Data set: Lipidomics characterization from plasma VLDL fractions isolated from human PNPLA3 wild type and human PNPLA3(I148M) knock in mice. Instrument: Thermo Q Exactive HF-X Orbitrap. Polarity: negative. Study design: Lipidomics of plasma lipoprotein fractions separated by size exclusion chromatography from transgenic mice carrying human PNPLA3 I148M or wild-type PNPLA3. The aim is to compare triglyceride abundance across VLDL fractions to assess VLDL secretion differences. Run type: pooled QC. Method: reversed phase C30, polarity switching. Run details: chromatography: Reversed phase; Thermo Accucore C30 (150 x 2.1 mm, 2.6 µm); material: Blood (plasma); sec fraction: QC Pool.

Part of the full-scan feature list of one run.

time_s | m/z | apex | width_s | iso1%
591 | 989.2127 | 2.5e5 | 8 | 72
591 | 518.9158 | 2.5e5 | 10 | -
591 | 506.8971 | 1.9e5 | 7 | -
591 | 894.2077 | 1.8e5 | 7 | 75
591 | 285.0657 | 1.7e5 | 5 | -
591 | 219.3042 | 9.5e4 | 5 | -
591 | 359.0847 | 8.7e4 | 4 | -
591 | 688.9577 | 7.8e4 | 24 | -
591 | 472.9357 | 7.7e4 | 21 | -
591 | 219.5600 | 7.2e4 | 3 | -
591 | 414.9850 | 6.8e4 | 3 | -
591 | 838.9489 | 6.8e4 | 5 | -
591 | 492.8563 | 6.7e4 | 10 | -
591 | 586.8377 | 6.6e4 | 17 | -
591 | 280.0899 | 6.5e4 | 8 | -
592 | 921.1817 | 1.4e5 | 7 | 48
592 | 536.8641 | 1.4e5 | 11 | -
592 | 554.8737 | 1.4e5 | 14 | -
592 | 236.9297 | 9.5e4 | 12 | -
592 | 514.9214 | 8.9e4 | 15 | -
592 | 290.1192 | 7.8e4 | 6 | -
592 | 508.8945 | 7.2e4 | 10 | -
592 | 245.9887 | 6.8e4 | 15 | -
592 | 976.1348 | 1.6e5 | 6 | 84
592 | 966.1049 | 1.3e5 | 7 | 69
592 | 550.8802 | 1.2e5 | 11 | -
592 | 486.9518 | 8.1e4 | 11 | -
592 | 466.9446 | 8.0e4 | 23 | -
592 | 770.9610 | 7.8e4 | 12 | -
592 | 458.8947 | 7.5e4 | 10 | -
593 | 460.8921 | 7.4e4 | 8 | -
594 | 562.8742 | 1.1e5 | 9 | -
595 | 249.9639 | 1.3e5 | 14 | -
595 | 582.8814 | 6.8e4 | 36 | -
597 | 248.9322 | 1.3e5 | 9 | -
600 | 642.8069 | 6.6e4 | 9 | -
600 | 640.8099 | 6.2e4 | 21 | -
601 | 228.9052 | 9.2e4 | 10 | -
602 | 249.9638 | 7.2e4 | 4 | -
602 | 658.8200 | 6.6e4 | 8 | -
603 | 560.8760 | 2.7e5 | 4 | -
604 | 296.9819 | 2.8e5 | 69 | -
604 | 249.1179 | 1.3e5 | 21 | -
604 | 838.9483 | 9.1e4 | 9 | -
605 | 249.9638 | 8.9e4 | 6 | -
607 | 236.9296 | 8.0e4 | 6 | -
609 | 384.9484 | 9.0e4 | 52 | -
610 | 582.8818 | 6.8e4 | 12 | -
610 | 362.9413 | 6.6e4 | 32 | -
610 | 610.8426 | 9.2e4 | 5 | -
612 | 769.5719 | 1.0e5 | 16 | -
612 | 231.0485 | 7.4e4 | 15 | -
613 | 367.1350 | 1.0e5 | 25 | -
613 | 311.1691 | 8.4e4 | 42 | -
613 | 814.6016 | 7.7e4 | 7 | -
613 | 393.9432 | 7.3e4 | 9 | -
613 | 230.0412 | 7.3e4 | 9 | -
614 | 652.8287 | 9.9e4 | 26 | -
614 | 212.9648 | 7.4e4 | 14 | -
616 | 228.9052 | 9.8e4 | 10 | -
616 | 588.8357 | 6.3e4 | 6 | -
617 | 582.9088 | 8.8e4 | 118 | -
617 | 770.5747 | 8.3e4 | 6 | -
618 | 249.9638 | 1.2e5 | 16 | -
618 | 658.8199 | 6.8e4 | 8 | -
619 | 249.0096 | 1.7e5 | 7 | -
619 | 747.6173 | 1.0e5 | 84 | -
619 | 688.9571 | 7.3e4 | 8 | -
620 | 224.8868 | 1.2e5 | 9 | -
620 | 313.0785 | 6.5e4 | 12 | -
621 | 248.7291 | 9.7e4 | 13 | -
621 | 403.0929 | 7.2e4 | 16 | -
621 | 814.6025 | 6.7e4 | 16 | -
622 | 253.1447 | 7.8e4 | 26 | -
622 | 287.0983 | 6.4e4 | 6 | -
623 | 249.1176 | 1.1e5 | 83 | -
624 | 248.9368 | 1.8e5 | 12 | -
624 | 250.9804 | 9.5e4 | 36 | -
625 | 248.8309 | 7.5e4 | 7 | -
627 | 560.8759 | 2.1e5 | 6 | -
628 | 230.0414 | 7.1e4 | 6 | -
629 | 534.9309 | 6.4e4 | 10 | -
630 | 238.0078 | 1.3e5 | 30 | -
630 | 845.5893 | 1.0e5 | 12 | -
630 | 824.5453 | 8.4e4 | 6 | -
631 | 359.1079 | 1.1e5 | 35 | -
631 | 249.9639 | 1.1e5 | 13 | -
631 | 301.5272 | 6.7e4 | 5 | -
632 | 249.0141 | 8.3e4 | 9 | -
632 | 343.1240 | 8.0e4 | 35 | -
633 | 267.0679 | 1.0e5 | 12 | -
633 | 372.1138 | 8.8e4 | 74 | -
633 | 590.8974 | 6.6e4 | 4 | -
633 | 652.8285 | 6.6e4 | 11 | -
634 | 224.8906 | 1.5e5 | 26 | -
634 | 249.2141 | 7.4e4 | 6 | -
634 | 330.1118 | 1.0e5 | 72 | -
635 | 765.5535 | 1.0e5 | 6 | -
635 | 239.0593 | 9.0e4 | 22 | -
635 | 231.0486 | 8.0e4 | 10 | -
637 | 848.5457 | 1.9e5 | 13 | -
637 | 764.5514 | 1.2e5 | 6 | -
637 | 237.0756 | 7.0e4 | 24 | -
639 | 688.9578 | 7.1e4 | 7 | -
639 | 492.8561 | 6.3e4 | 6 | -
640 | 310.9310 | 2.7e5 | 8 | -
641 | 746.5550 | 1.8e5 | 12 | 26
642 | 250.1591 | 1.2e5 | 126 | -
642 | 726.6454 | 8.0e4 | 42 | -
642 | 458.8946 | 8.4e4 | 57 | -
644 | 301.5271 | 6.6e4 | 17 | -
645 | 224.8878 | 1.3e5 | 21 | -
645 | 362.8759 | 6.2e4 | 27 | -
646 | 249.0096 | 1.8e5 | 6 | -
646 | 272.0507 | 1.2e5 | 69 | -
646 | 248.7299 | 1.1e5 | 29 | -
646 | 230.0413 | 7.3e4 | 20 | -
647 | 249.9639 | 1.2e5 | 12 | -
648 | 624.8597 | 9.4e4 | 23 | -
649 | 248.9492 | 2.5e5 | 22 | -
649 | 248.8280 | 1.3e5 | 39 | -
649 | 249.2140 | 9.1e4 | 5 | -
649 | 294.9537 | 9.0e4 | 13 | -
649 | 727.6003 | 8.0e4 | 16 | -
649 | 610.8428 | 7.5e4 | 16 | -
649 | 353.9547 | 7.0e4 | 10 | -
649 | 482.9576 | 6.8e4 | 16 | -
649 | 249.9639 | 1.0e5 | 5 | -
649 | 325.1843 | 7.0e4 | 19 | -
650 | 219.0983 | 9.6e4 | 50 | -
651 | 652.8283 | 8.4e4 | 14 | -
651 | 212.9649 | 7.2e4 | 18 | -
651 | 357.0640 | 7.0e4 | 14 | -
653 | 550.9448 | 8.7e4 | 36 | -
657 | 236.9298 | 8.6e4 | 16 | -
658 | 301.5244 | 6.2e4 | 10 | -
658 | 874.5617 | 2.0e5 | 11 | -
658 | 383.0799 | 1.5e5 | 49 | -
658 | 371.1187 | 1.5e5 | 56 | -
659 | 248.8267 | 1.0e5 | 12 | -
659 | 367.1352 | 7.9e4 | 12 | -
661 | 824.5463 | 1.7e5 | 11 | 59
661 | 875.5653 | 1.5e5 | 10 | -
662 | 230.0411 | 6.8e4 | 11 | -
663 | 845.5902 | 1.2e5 | 9 | -
663 | 249.0139 | 1.0e5 | 6 | -
663 | 346.9973 | 8.1e4 | 14 | -
664 | 248.9492 | 2.5e5 | 13 | -
664 | 267.0678 | 8.4e4 | 27 | -
664 | 552.9425 | 8.1e4 | 25 | -
664 | 311.1690 | 6.3e4 | 28 | -
665 | 208.0725 | 9.4e4 | 59 | -
665 | 500.9067 | 8.7e4 | 28 | -
665 | 456.8980 | 7.9e4 | 19 | -
665 | 353.9547 | 7.4e4 | 19 | -
665 | 514.9213 | 6.9e4 | 16 | -
666 | 240.0583 | 2.9e5 | 6 | -
666 | 1050.1521 | 2.9e5 | 4 | 59
666 | 1040.1251 | 2.1e5 | 3 | 91
666 | 968.2253 | 2.0e5 | 7 | -
666 | 550.8806 | 1.0e5 | 20 | -
666 | 482.9577 | 1.0e5 | 17 | -
666 | 995.1985 | 9.6e4 | 9 | 79
666 | 237.0755 | 8.6e4 | 28 | -
666 | 735.5817 | 8.5e4 | 4 | -
666 | 688.9577 | 8.4e4 | 12 | -
666 | 486.9521 | 8.4e4 | 11 | -
666 | 209.0665 | 8.2e4 | 4 | -
666 | 237.8092 | 8.0e4 | 5 | -
666 | 588.8358 | 6.6e4 | 7 | -
666 | 241.0563 | 2.4e5 | 6 | -
666 | 1063.2318 | 1.9e5 | 8 | 86
666 | 225.0247 | 1.9e5 | 6 | -
666 | 285.0655 | 1.1e5 | 3 | -
666 | 466.9447 | 7.9e4 | 49 | -
666 | 770.9614 | 7.6e4 | 8 | -
667 | 969.2253 | 1.9e5 | 8 | 83
667 | 359.0843 | 1.1e5 | 7 | -
667 | 387.0978 | 8.8e4 | 6 | -
667 | 253.1447 | 8.7e4 | 27 | -
667 | 508.8939 | 7.8e4 | 5 | -
667 | 211.0461 | 7.3e4 | 4 | -
667 | 238.0592 | 6.3e4 | 4 | -
668 | 506.8967 | 1.9e5 | 14 | -
668 | 881.5192 | 9.0e4 | 7 | -
669 | 249.9639 | 1.2e5 | 31 | -
671 | 294.9537 | 6.8e4 | 16 | -
671 | 372.1138 | 6.5e4 | 9 | -
672 | 642.8074 | 6.8e4 | 12 | -
673 | 247.7958 | 1.0e5 | 157 | -
673 | 582.9083 | 6.2e4 | 15 | -
675 | 733.5511 | 1.3e5 | 10 | -
676 | 610.8429 | 6.9e4 | 10 | -
677 | 243.0604 | 1.1e5 | 58 | -
677 | 236.9297 | 9.5e4 | 16 | -
678 | 640.8100 | 9.0e4 | 96 | -
678 | 367.1352 | 8.8e4 | 13 | -
678 | 311.1689 | 8.1e4 | 12 | -
678 | 507.2072 | 6.9e4 | 5 | -
678 | 726.6453 | 6.5e4 | 16 | -
679 | 267.0678 | 1.2e5 | 41 | -
679 | 362.8762 | 9.4e4 | 15 | -
679 | 734.5539 | 8.8e4 | 7 | -
680 | 343.1239 | 1.0e5 | 17 | -
680 | 848.5452 | 7.5e4 | 7 | -
680 | 280.0898 | 7.5e4 | 16 | -
680 | 582.8815 | 6.5e4 | 44 | -
681 | 287.0694 | 6.8e4 | 16 | -
681 | 369.1028 | 6.8e4 | 23 | -
682 | 443.1511 | 9.1e4 | 15 | -
682 | 212.9649 | 6.9e4 | 13 | -
683 | 249.2142 | 8.4e4 | 6 | -
683 | 756.9451 | 7.8e4 | 28 | -
684 | 540.8574 | 1.0e5 | 29 | -
686 | 560.8756 | 2.6e5 | 5 | -
686 | 257.9394 | 1.5e5 | 25 | -
686 | 238.0077 | 1.1e5 | 51 | -
686 | 247.7958 | 9.8e4 | 45 | -
687 | 350.8675 | 1.3e5 | 6 | -
687 | 562.8742 | 8.9e4 | 5 | -
687 | 439.4155 | 7.0e4 | 9 | -
687 | 300.0815 | 6.8e4 | 14 | -
689 | 325.1842 | 8.7e4 | 26 | -
689 | 230.0412 | 7.1e4 | 15 | -
689 | 642.8067 | 6.9e4 | 5 | -
689 | 353.9543 | 6.7e4 | 11 | -
690 | 616.8709 | 7.9e4 | 21 | -
691 | 824.5461 | 2.4e5 | 11 | 50
691 | 538.9262 | 1.0e5 | 56 | -
691 | 658.8189 | 9.3e4 | 4 | -
692 | 249.9638 | 1.1e5 | 10 | -
693 | 207.9308 | 1.5e5 | 5 | -
693 | 303.9137 | 6.9e4 | 6 | -
694 | 540.8577 | 9.9e4 | 10 | -
694 | 550.9445 | 9.7e4 | 4 | -
694 | 227.0281 | 7.0e4 | 5 | -
694 | 355.0872 | 6.4e4 | 22 | -
695 | 399.9597 | 7.6e4 | 9 | -
695 | 353.9546 | 7.0e4 | 6 | -
696 | 249.9638 | 9.1e4 | 4 | -
696 | 552.9421 | 7.4e4 | 11 | -
696 | 237.0754 | 7.4e4 | 15 | -
696 | 735.5812 | 7.2e4 | 15 | -
697 | 312.9111 | 1.8e5 | 16 | -
697 | 562.8736 | 1.0e5 | 8 | -
697 | 236.9297 | 1.2e5 | 22 | -
697 | 838.9480 | 9.5e4 | 42 | -
698 | 458.8944 | 7.4e4 | 24 | -
699 | 248.8270 | 1.1e5 | 39 | -
700 | 224.8902 | 1.5e5 | 17 | -
701 | 652.8283 | 9.8e4 | 40 | -
701 | 357.0641 | 8.2e4 | 8 | -
701 | 219.0983 | 8.1e4 | 26 | -
701 | 756.9452 | 6.6e4 | 9 | -
702 | 833.5198 | 2.8e5 | 7 | 55
703 | 203.0204 | 1.1e5 | 80 | -
703 | 249.2141 | 8.7e4 | 14 | -
703 | 482.9571 | 8.1e4 | 6 | -
703 | 280.0895 | 6.9e4 | 7 | -
705 | 212.9104 | 2.0e5 | 12 | -
705 | 372.1271 | 6.8e4 | 10 | -
705 | 550.9448 | 6.6e4 | 11 | -
705 | 358.8991 | 2.3e5 | 6 | -
705 | 350.8677 | 1.9e5 | 11 | -
705 | 314.9094 | 7.6e4 | 6 | -
705 | 362.8760 | 7.3e4 | 24 | -
706 | 248.9368 | 1.8e5 | 10 | -
708 | 248.8305 | 1.1e5 | 57 | -
709 | 859.5347 | 1.4e5 | 8 | -
709 | 726.6452 | 7.9e4 | 18 | -
710 | 384.9483 | 1.0e5 | 90 | -
711 | 346.9973 | 8.8e4 | 55 | -
711 | 228.9051 | 6.5e4 | 18 | -
712 | 287.0982 | 6.8e4 | 5 | -
712 | 540.8578 | 6.7e4 | 14 | -
713 | 236.9297 | 1.3e5 | 21 | -
713 | 239.0594 | 7.9e4 | 7 | -
714 | 883.5350 | 7.7e4 | 7 | -
714 | 500.9059 | 6.3e4 | 7 | -
716 | 325.1845 | 7.9e4 | 11 | -
716 | 294.9535 | 7.2e4 | 10 | -
716 | 278.1109 | 7.0e4 | 9 | -
716 | 248.9321 | 6.9e4 | 14 | -
718 | 788.5463 | 1.3e5 | 13 | 47
719 | 230.0412 | 7.2e4 | 21 | -
720 | 582.8824 | 6.6e4 | 12 | -
721 | 248.7300 | 8.6e4 | 10 | -
722 | 582.9086 | 7.7e4 | 42 | -
722 | 237.0755 | 7.0e4 | 14 | -
722 | 756.9450 | 6.7e4 | 9 | -
723 | 560.8763 | 2.5e5 | 7 | -
723 | 312.9110 | 1.2e5 | 10 | -
723 | 827.5634 | 7.5e4 | 5 | -
723 | 439.4159 | 6.4e4 | 11 | -
723 | 339.9049 | 6.3e4 | 4 | -
723 | 212.9647 | 6.3e4 | 20 | -
724 | 799.6105 | 1.7e5 | 17 | -
724 | 403.0928 | 1.2e5 | 55 | -
724 | 843.5939 | 1.1e5 | 7 | -
725 | 747.6113 | 2.0e5 | 15 | -
725 | 812.6290 | 1.1e5 | 16 | -
726 | 638.8127 | 7.2e4 | 10 | -
727 | 249.0232 | 1.5e5 | 71 | -
728 | 622.8617 | 2.1e5 | 22 | -
728 | 317.0967 | 1.0e5 | 15 | -
728 | 550.9450 | 9.7e4 | 11 | -
728 | 243.0603 | 8.7e4 | 19 | -
728 | 658.8197 | 8.7e4 | 16 | -
728 | 859.5360 | 7.1e4 | 5 | -
729 | 654.8259 | 1.7e5 | 14 | -
729 | 249.1180 | 1.2e5 | 57 | -
729 | 687.5446 | 9.1e4 | 4 | -
729 | 427.1560 | 7.8e4 | 7 | -
729 | 358.0858 | 7.4e4 | 10 | -
729 | 634.8806 | 7.3e4 | 11 | -
730 | 624.8592 | 1.0e5 | 10 | -
730 | 726.6440 | 9.8e4 | 24 | -
730 | 540.9241 | 8.9e4 | 9 | -
730 | 727.6014 | 8.2e4 | 15 | -
730 | 304.9143 | 8.0e4 | 4 | -
730 | 385.1347 | 7.2e4 | 6 | -
731 | 538.9265 | 1.7e5 | 6 | -
731 | 604.8515 | 1.7e5 | 14 | -
731 | 793.6302 | 1.1e5 | 9 | -
731 | 652.8289 | 9.4e4 | 9 | -
731 | 933.5755 | 8.1e4 | 10 | -
731 | 400.1088 | 6.9e4 | 13 | -
731 | 576.8824 | 6.7e4 | 11 | -
732 | 536.9290 | 1.8e5 | 12 | -
732 | 815.5572 | 1.3e5 | 9 | -
732 | 590.8980 | 6.5e4 | 8 | -
733 | 986.5368 | 1.9e5 | 11 | -
733 | 212.6403 | 1.3e5 | 10 | -
733 | 552.9424 | 9.1e4 | 11 | -
733 | 212.6462 | 8.3e4 | 10 | -
733 | 840.5330 | 8.1e4 | 5 | -
733 | 980.5189 | 7.4e4 | 8 | -
733 | 218.0780 | 7.0e4 | 12 | -
734 | 212.9788 | 1.8e5 | 28 | -
734 | 753.5435 | 1.2e5 | 9 | -
734 | 209.1541 | 1.1e5 | 11 | -
734 | 311.1692 | 7.1e4 | 26 | -
734 | 344.0908 | 6.8e4 | 8 | -
734 | 934.5786 | 6.3e4 | 4 | -
734 | 236.1056 | 7.9e4 | 4 | -
735 | 574.8195 | 2.0e5 | 17 | -
735 | 397.3687 | 1.1e5 | 9 | -
735 | 411.3849 | 8.7e4 | 77 | -
736 | 1137.2507 | 1.6e5 | 5 | -
736 | 534.9305 | 1.6e5 | 48 | -
736 | 503.9069 | 1.6e5 | 17 | -
736 | 537.8671 | 8.9e4 | 14 | -
736 | 242.1764 | 8.8e4 | 29 | -
736 | 1054.5249 | 8.5e4 | 9 | -
736 | 498.9709 | 8.4e4 | 8 | -
737 | 256.5638 | 1.1e5 | 7 | -
737 | 772.9588 | 1.1e5 | 23 | -
737 | 510.8658 | 9.3e4 | 13 | -
737 | 1100.2337 | 8.4e4 | 5 | -
738 | 1015.2265 | 2.4e5 | 8 | 102
738 | 1042.2451 | 2.0e5 | 8 | 74
738 | 285.0656 | 1.8e5 | 9 | -
738 | 517.9221 | 1.6e5 | 15 | -
738 | 427.9712 | 1.5e5 | 15 | -
738 | 256.5715 | 1.0e5 | 5 | -
738 | 701.5853 | 1.0e5 | 25 | -
738 | 454.9006 | 9.9e4 | 17 | -
738 | 237.0756 | 9.4e4 | 7 | -
739 | 209.0666 | 2.4e5 | 8 | -
739 | 211.0461 | 2.4e5 | 8 | -
739 | 1138.2512 | 1.9e5 | 8 | 63
739 | 359.0844 | 1.7e5 | 7 | -
739 | 298.0467 | 1.3e5 | 4 | -
739 | 570.8253 | 1.2e5 | 16 | -
739 | 528.8141 | 1.2e5 | 16 | -
739 | 1020.2230 | 1.1e5 | 4 | -
739 | 483.9613 | 1.0e5 | 16 | -
739 | 331.1129 | 9.4e4 | 22 | -
739 | 256.8135 | 9.1e4 | 6 | -
739 | 256.3212 | 8.9e4 | 4 | -
739 | 622.7964 | 8.3e4 | 13 | -
739 | 438.9493 | 7.8e4 | 8 | -
739 | 436.9785 | 7.8e4 | 15 | -
740 | 224.8867 | 1.7e5 | 22 | -
740 | 256.3137 | 1.2e5 | 6 | -
740 | 1125.1724 | 1.2e5 | 5 | -
740 | 1053.2494 | 8.4e4 | 6 | -
740 | 256.8208 | 8.1e4 | 5 | -
740 | 852.9651 | 7.9e4 | 8 | -
741 | 248.7295 | 1.4e5 | 20 | -
741 | 582.8439 | 9.2e4 | 12 | -
741 | 544.8521 | 9.1e4 | 16 | -
741 | 538.8376 | 8.7e4 | 17 | -
741 | 314.1087 | 8.4e4 | 10 | -
741 | 488.9490 | 8.1e4 | 13 | -
741 | 781.6332 | 2.5e5 | 11 | -
741 | 343.1239 | 2.2e5 | 22 | -
741 | 548.8830 | 2.1e5 | 17 | -
741 | 540.8335 | 1.3e5 | 17 | -
741 | 722.6179 | 1.1e5 | 13 | -
